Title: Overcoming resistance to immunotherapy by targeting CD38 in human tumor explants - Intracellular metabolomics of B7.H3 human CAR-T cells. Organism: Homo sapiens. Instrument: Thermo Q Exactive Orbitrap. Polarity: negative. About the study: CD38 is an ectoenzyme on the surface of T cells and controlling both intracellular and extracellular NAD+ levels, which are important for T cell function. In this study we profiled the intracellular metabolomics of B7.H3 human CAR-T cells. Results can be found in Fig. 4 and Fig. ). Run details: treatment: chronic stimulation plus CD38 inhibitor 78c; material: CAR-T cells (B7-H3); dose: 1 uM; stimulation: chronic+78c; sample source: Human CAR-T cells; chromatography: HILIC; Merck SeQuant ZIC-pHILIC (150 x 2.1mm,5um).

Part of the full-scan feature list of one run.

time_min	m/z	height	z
17.87	165.973	3.1e5	-
17.89	898.208	1.5e6	2
17.89	335.397	1.2e6	-
17.89	580.311	1.2e6	-
17.89	789.740	1.1e6	-
17.89	343.896	8.7e5	-
17.89	874.049	8.1e5	-
17.89	315.401	7.7e5	-
17.89	790.074	7.6e5	-
17.89	79.864	6.5e5	-
17.89	860.384	6.5e5	3
17.89	780.757	6.2e5	-
17.89	768.083	6.1e5	-
17.89	984.176	5.5e5	-
17.89	73.977	5.5e5	-
17.89	103.413	5.2e5	-
17.89	352.862	4.5e5	-
17.89	306.921	4.4e5	-
17.89	449.860	4.2e5	-
17.89	200.957	3.8e5	-
17.89	269.957	2.8e5	-
17.91	124.001	1.3e6	-
17.91	171.960	1.1e6	-
17.91	817.399	6.6e5	-
17.91	655.290	5.8e5	-
17.91	168.961	5.1e5	-
17.91	360.892	5.1e5	-
17.91	896.040	5.0e5	-
17.91	85.752	3.9e5	-
17.91	141.981	3.3e5	-
17.93	204.970	9.6e5	-
17.93	732.427	8.7e5	-
17.93	527.328	7.4e5	-
17.93	237.932	7.3e5	-
17.93	468.854	5.8e5	-
17.93	254.928	5.4e5	-
17.93	315.901	5.3e5	-
17.93	349.389	5.1e5	-
17.93	416.898	4.9e5	-
17.93	454.851	4.4e5	-
17.93	229.023	3.6e5	-
17.93	163.015	3.4e5	-
17.94	162.950	6.9e5	-
17.94	228.916	6.5e5	-
17.94	186.972	5.2e5	-
17.96	211.952	6.3e5	-
17.96	122.963	4.1e5	-
17.98	101.989	6.4e5	-
17.98	331.893	3.2e5	-
17.98	122.971	2.6e5	-
17.98	81.015	2.1e5	-
18.00	188.930	3.8e5	-
18.02	230.947	2.0e5	-
18.06	162.968	1.1e6	-
18.06	266.928	4.8e5	-
18.08	240.949	2.4e5	-
18.10	900.696	3.3e5	-
18.10	233.924	1.9e5	-
18.12	255.232	6.7e5	-
18.12	984.673	3.3e5	-
18.12	949.346	2.4e5	-
18.12	142.982	2.0e5	-
18.12	246.929	1.8e5	-
18.12	991.659	1.8e5	-
18.14	830.050	2.9e5	-
18.14	905.692	2.4e5	-
18.15	746.745	6.2e5	-
18.15	620.784	5.6e5	-
18.15	779.732	4.3e5	-
18.15	567.801	4.2e5	-
18.15	936.015	3.5e5	-
18.15	794.730	3.0e5	-
18.15	914.028	2.3e5	-
18.15	737.418	1.7e5	-
18.17	138.941	1.2e6	-
18.17	355.872	1.1e6	-
18.17	673.768	7.8e5	1
18.17	693.763	7.1e5	1
18.17	562.799	6.7e5	-
18.17	726.749	5.9e5	-
18.17	640.780	5.6e5	1
18.17	799.728	5.4e5	1
18.17	832.713	3.4e5	-
18.17	808.061	3.3e5	-
18.17	843.384	2.9e5	-
18.17	865.374	2.9e5	-
18.17	885.697	2.6e5	-
18.17	759.409	2.6e5	-
18.17	938.677	2.5e5	-
18.17	587.797	2.5e5	-
18.17	813.385	2.4e5	-
18.17	724.087	2.0e5	-
18.17	376.370	1.9e5	-
18.19	375.868	9.9e5	-
18.19	946.667	4.4e5	-
18.19	461.836	2.5e5	-
18.21	408.854	1.3e6	1
18.21	522.805	1.0e6	1
18.21	284.898	5.0e5	-
18.21	409.356	1.7e5	-
18.23	628.771	9.1e5	-
18.23	840.703	6.2e5	1
18.23	681.755	4.4e5	1
18.23	754.734	3.1e5	-
18.23	787.719	2.8e5	1
18.23	180.932	2.7e5	-
18.23	288.895	2.4e5	-
18.23	807.716	2.1e5	-
18.23	418.840	2.1e5	-
18.23	860.698	1.8e5	-
18.25	734.736	5.4e5	1
18.25	856.676	3.9e5	-
18.25	648.767	3.4e5	1
18.25	701.750	3.3e5	1
18.25	709.737	2.4e5	1
18.25	575.788	2.3e5	-
18.25	595.784	2.0e5	-
18.25	328.888	1.9e5	-
18.25	815.702	1.9e5	-
18.25	868.686	1.9e5	-
18.27	689.741	2.8e5	-
18.27	656.754	2.7e5	-
18.27	636.758	2.4e5	1
18.27	742.722	2.3e5	-
18.27	762.721	2.1e5	1
18.27	962.641	2.1e5	-
18.27	795.706	1.6e5	1
18.29	363.859	4.0e5	-
18.29	750.712	3.4e5	-
18.29	383.855	2.6e5	1
18.29	222.923	2.5e5	-
18.29	583.775	2.2e5	1
18.29	697.728	1.9e5	1
18.29	417.844	1.9e5	-
18.29	611.760	1.9e5	1
18.31	326.851	1.2e6	1
18.31	366.844	1.1e6	-
18.31	200.941	8.9e5	-
18.31	472.808	7.7e5	1
18.31	156.952	5.5e5	-
18.31	538.779	5.3e5	-
18.31	644.745	5.2e5	1
18.31	578.772	3.0e5	-
18.31	664.741	2.3e5	1
18.31	717.724	1.9e5	-
18.31	603.771	1.7e5	-
18.31	477.810	1.7e5	-
18.33	260.879	1.4e6	-
18.33	432.815	1.3e6	1
18.33	72.970	4.3e5	-
18.33	424.828	4.3e5	1
18.33	872.650	2.5e5	-
18.33	766.686	2.0e5	-
18.33	368.842	1.8e5	-
18.33	619.747	1.8e5	1
18.33	705.715	1.8e5	1
18.33	591.762	1.7e5	1
18.35	488.782	3.4e5	-
18.35	198.905	2.5e5	-
18.35	660.719	2.3e5	1
18.35	262.877	2.1e5	-
18.35	652.732	1.9e5	1
18.35	594.746	1.8e5	-
18.37	554.755	2.8e5	-
18.39	83.025	2.9e5	-
18.43	382.818	4.0e5	-
18.43	276.853	2.1e5	-
18.45	448.789	5.0e5	-
18.45	342.825	3.5e5	-
18.59	166.054	4.2e5	-
18.61	95.980	5.8e5	-
18.67	83.025	2.8e5	-
18.75	94.993	7.4e5	-
18.79	184.968	1.3e6	-
18.79	140.978	1.1e6	-
18.79	206.950	7.3e5	-
18.79	347.885	4.9e5	-
18.79	367.882	4.5e5	-
18.79	96.988	2.5e5	-
18.79	612.798	2.2e5	-
18.79	83.025	1.9e5	-
18.95	96.970	4.3e5	-
18.95	347.885	3.5e5	-
18.95	367.882	3.3e5	-
18.95	83.025	1.8e5	-
18.95	612.798	1.7e5	-
19.06	94.993	8.4e5	-
19.38	94.993	9.3e5	-
19.44	96.977	4.7e5	-
19.46	94.993	9.4e5	-
19.78	94.993	1.0e6	-
19.84	166.054	4.1e5	-
